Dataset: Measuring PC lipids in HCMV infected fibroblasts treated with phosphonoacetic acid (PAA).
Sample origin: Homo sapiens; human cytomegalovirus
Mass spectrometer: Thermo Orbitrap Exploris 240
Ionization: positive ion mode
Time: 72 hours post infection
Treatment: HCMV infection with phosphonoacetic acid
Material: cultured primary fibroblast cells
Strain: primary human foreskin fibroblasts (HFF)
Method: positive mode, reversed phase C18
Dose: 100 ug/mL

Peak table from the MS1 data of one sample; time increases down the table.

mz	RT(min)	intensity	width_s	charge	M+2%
1425.9756	10.52	1.9e5	9	1	-
266.2226	10.52	9.0e4	42	-	-
906.2590	10.52	8.3e4	64	-	-
562.4465	10.52	7.8e4	50	-	-
1405.0000	10.52	7.4e4	7	-	-
424.8967	10.52	7.2e4	14	-	-
1431.0136	10.54	2.6e5	10	1	-
1448.9652	10.54	1.0e5	13	-	-
1463.9910	10.54	7.0e4	8	-	-
1489.9441	10.56	7.5e4	6	-	-
614.4832	10.56	7.0e4	12	-	-
1451.9920	10.57	7.0e5	11	1	44
978.7869	10.57	8.7e4	20	1	-
443.2196	10.57	8.1e4	29	-	-
444.4047	10.57	8.1e4	51	-	-
813.6842	10.57	6.9e4	22	-	-
1430.0101	10.59	3.4e5	8	-	-
1473.9750	10.59	2.8e5	12	1	75
611.1847	10.59	9.6e4	40	-	-
835.2396	10.59	9.0e4	50	-	-
1498.0547	10.59	7.6e4	13	-	-
217.1070	10.59	7.1e4	18	-	-
438.3787	10.59	6.6e4	14	-	-
530.4203	10.60	6.7e4	11	-	-
1495.9577	10.62	1.6e5	10	1	-
632.6336	10.65	2.5e5	7	-	-
1499.9883	10.65	1.2e5	14	-	-
1497.0509	10.65	1.2e5	14	-	-
1478.0070	10.67	1.9e5	11	1	-
1456.0223	10.67	1.1e5	19	1	-
1522.9759	10.67	6.7e4	7	1	-
928.7721	10.70	2.4e5	28	1	-
1481.0235	10.70	7.6e4	7	-	-
680.7029	10.70	6.8e4	14	-	-
1276.3534	10.73	5.6e5	4	1	105
1473.0510	10.73	3.3e5	11	1	-
954.7884	10.73	2.2e5	26	1	-
1461.0535	10.73	1.1e5	12	-	-
872.6505	10.75	1.0e5	16	-	-
705.4206	10.75	6.8e4	28	-	-
496.4197	10.75	6.2e4	13	-	-
249.1849	10.75	6.2e4	15	-	-
1428.9984	10.76	7.9e4	12	-	-
467.4933	10.76	7.5e4	13	-	-
582.8624	10.76	6.1e4	15	-	-
1423.0368	10.78	1.0e5	10	-	-
394.3467	10.78	9.2e4	24	-	-
488.8723	10.80	8.2e4	64	-	-
237.1961	10.80	7.5e4	32	-	-
1499.0685	10.81	1.1e5	15	1	65
547.4177	10.81	8.0e4	6	-	-
651.8665	10.81	6.8e4	13	-	-
207.1856	10.81	6.7e4	6	-	-
752.7127	10.83	1.5e5	6	1	-
1427.9940	10.83	1.0e5	10	-	-
1505.0266	10.83	8.3e4	6	-	-
1424.0386	10.83	8.0e4	8	-	-
236.1726	10.83	7.9e4	32	-	-
836.8069	10.83	7.8e4	5	-	-
1476.9945	10.83	7.8e4	7	-	-
1455.0131	10.85	1.4e5	13	-	-
225.2092	10.86	1.2e5	24	-	-
1451.0589	10.88	1.1e5	11	-	-
851.7896	10.88	8.7e4	7	-	-
1432.0230	10.88	8.6e4	7	-	-
980.8034	10.88	8.1e4	13	-	-
1504.0179	10.89	1.2e5	21	-	-
526.4311	10.89	1.1e5	24	-	-
850.7856	10.89	8.4e4	11	-	-
238.1671	10.89	8.2e4	15	-	-
562.4463	10.89	8.0e4	24	-	-
766.6918	10.91	2.5e5	7	1	-
808.7392	10.91	1.2e5	5	-	-
422.3266	10.91	1.1e5	34	-	-
836.7704	10.91	8.5e4	7	-	-
907.2597	10.91	7.9e4	10	-	-
838.8380	10.91	7.7e4	10	-	-
1475.0675	10.93	3.1e5	13	1	66
1458.0414	10.93	1.2e5	13	1	-
700.2530	10.93	6.9e4	9	-	-
1480.0227	10.94	2.5e5	10	1	52
1523.9876	10.94	1.1e5	6	1	-
782.5681	10.94	8.0e4	14	-	-
816.7044	10.94	6.5e4	15	-	-
1505.0240	10.94	6.3e4	6	-	-
206.1903	10.96	8.4e4	48	-	-
1502.0053	10.97	1.4e5	12	1	-
518.3836	10.97	1.2e5	41	-	-
862.6470	10.97	7.8e4	55	-	-
821.1898	10.97	7.5e4	24	-	-
582.8621	10.99	8.2e4	6	-	-
318.2445	10.99	8.0e4	54	-	-
770.7054	10.99	7.9e4	4	-	-
1351.3729	11.01	4.8e5	5	1	90
700.6270	11.01	1.4e5	9	-	-
862.7858	11.01	1.1e5	10	1	-
520.4358	11.01	8.6e4	11	-	-
800.5943	11.01	7.6e4	14	-	-
533.4392	11.01	7.3e4	18	-	-
626.2820	11.01	6.7e4	27	-	-
1350.3721	11.02	3.3e5	6	-	-
792.7072	11.02	2.5e5	10	1	-
834.7551	11.02	1.6e5	9	1	-
282.2216	11.02	1.4e5	47	-	-
239.2248	11.02	1.1e5	32	-	-
848.7697	11.04	9.4e4	10	-	-
980.8047	11.04	8.0e4	8	-	-
614.4831	11.04	7.8e4	21	-	-
530.4200	11.04	6.4e4	42	-	-
876.8011	11.05	1.5e5	10	1	-
485.4675	11.07	8.4e4	18	-	-
610.6246	11.07	7.6e4	23	-	-
447.3467	11.09	8.4e4	52	-	-
278.2455	11.09	7.5e4	17	-	-
719.4360	11.12	8.2e4	35	-	-
860.7710	11.13	1.2e5	6	-	-
705.4205	11.13	7.7e4	14	-	-
1477.0778	11.13	7.7e4	7	-	-
888.8022	11.13	6.3e4	18	-	-
819.7263	11.15	1.1e5	15	-	-
687.2016	11.15	8.4e4	26	-	-
872.6496	11.15	7.6e4	15	-	-
902.8165	11.18	1.3e5	18	-	-
861.7735	11.18	7.8e4	8	-	-
818.7235	11.20	1.8e5	20	-	-
201.2043	11.20	1.3e5	86	-	-
251.1641	11.21	6.9e4	17	-	-
298.2112	11.21	6.6e4	12	-	-
768.7075	11.25	4.8e5	5	1	-
852.8010	11.25	2.6e5	6	1	-
901.6469	11.25	2.5e5	5	1	-
838.7851	11.25	1.9e5	6	-	-
778.5898	11.25	1.0e5	34	-	-
591.4366	11.25	7.8e4	32	-	-
907.2592	11.25	7.8e4	10	-	-
544.1374	11.25	6.8e4	22	-	-
810.7544	11.26	2.7e5	6	1	-
824.7701	11.26	1.5e5	6	-	-
611.1845	11.26	1.2e5	13	-	-
626.2822	11.26	7.8e4	30	-	-
467.3824	11.26	7.6e4	30	-	-
467.4935	11.26	7.6e4	19	-	-
1424.3907	11.28	3.0e5	5	1	-
806.7236	11.28	1.0e5	9	-	-
982.8193	11.28	9.9e4	21	-	-
213.2042	11.28	7.0e4	10	-	-
558.4515	11.31	6.6e4	20	-	-
660.6142	11.33	1.0e5	5	-	-
324.2467	11.33	7.6e4	70	-	-
471.4523	11.33	6.2e4	9	-	-
878.8169	11.34	7.6e5	8	1	20
836.7704	11.34	5.4e5	8	1	-
864.8010	11.34	4.7e5	8	1	-
799.6783	11.34	2.0e5	7	1	-
311.2345	11.34	1.1e5	28	-	-
592.4573	11.34	7.5e4	30	-	-
815.6528	11.34	7.2e4	5	-	-
238.1027	11.34	6.9e4	13	-	-
850.7859	11.36	4.0e5	7	1	-
590.4778	11.36	1.4e5	5	-	-
340.3485	11.36	6.2e4	8	-	-
868.7385	11.38	1.1e5	13	1	-
952.8324	11.38	7.6e4	9	-	-
753.5684	11.39	8.6e4	43	-	-
213.2042	11.39	7.7e4	5	-	-
787.6039	11.39	6.5e4	11	-	-
832.7390	11.39	6.4e4	14	-	-
384.3474	11.39	6.2e4	11	-	-
520.3994	11.41	1.4e5	26	-	-
804.6038	11.41	6.7e4	9	-	-
510.0521	11.42	8.9e4	59	-	-
929.8356	11.42	8.4e4	11	-	-
872.6511	11.42	8.1e4	7	-	-
821.1904	11.42	6.7e4	14	-	-
423.3259	11.44	1.0e5	62	-	-
244.2270	11.44	8.8e4	9	-	-
318.2443	11.44	7.7e4	22	-	-
791.5623	11.44	6.6e4	12	-	-
249.1848	11.44	6.5e4	13	-	-
789.6190	11.44	6.3e4	28	-	-
825.6941	11.46	2.5e5	8	1	-
894.7549	11.46	2.2e5	8	1	-
844.7386	11.46	1.9e5	9	1	-
886.7863	11.46	1.2e5	6	-	-
978.8484	11.46	1.1e5	6	-	-
760.8221	11.46	8.2e4	11	-	-
900.8020	11.46	7.1e4	10	-	-
540.4470	11.46	7.0e4	11	-	-
904.8325	11.47	8.0e5	9	1	22
862.7855	11.47	7.0e5	8	1	-
890.8166	11.47	5.2e5	9	1	-
841.6685	11.47	1.3e5	7	-	-
782.7234	11.47	1.2e5	11	1	-
582.8623	11.47	8.9e4	7	-	-
936.8013	11.47	8.7e4	4	-	-
591.4366	11.47	8.3e4	8	-	-
517.4462	11.47	7.0e4	14	-	-
876.8012	11.49	4.4e5	10	1	-
688.6027	11.52	3.9e5	6	1	-
730.6494	11.52	1.9e5	5	1	-
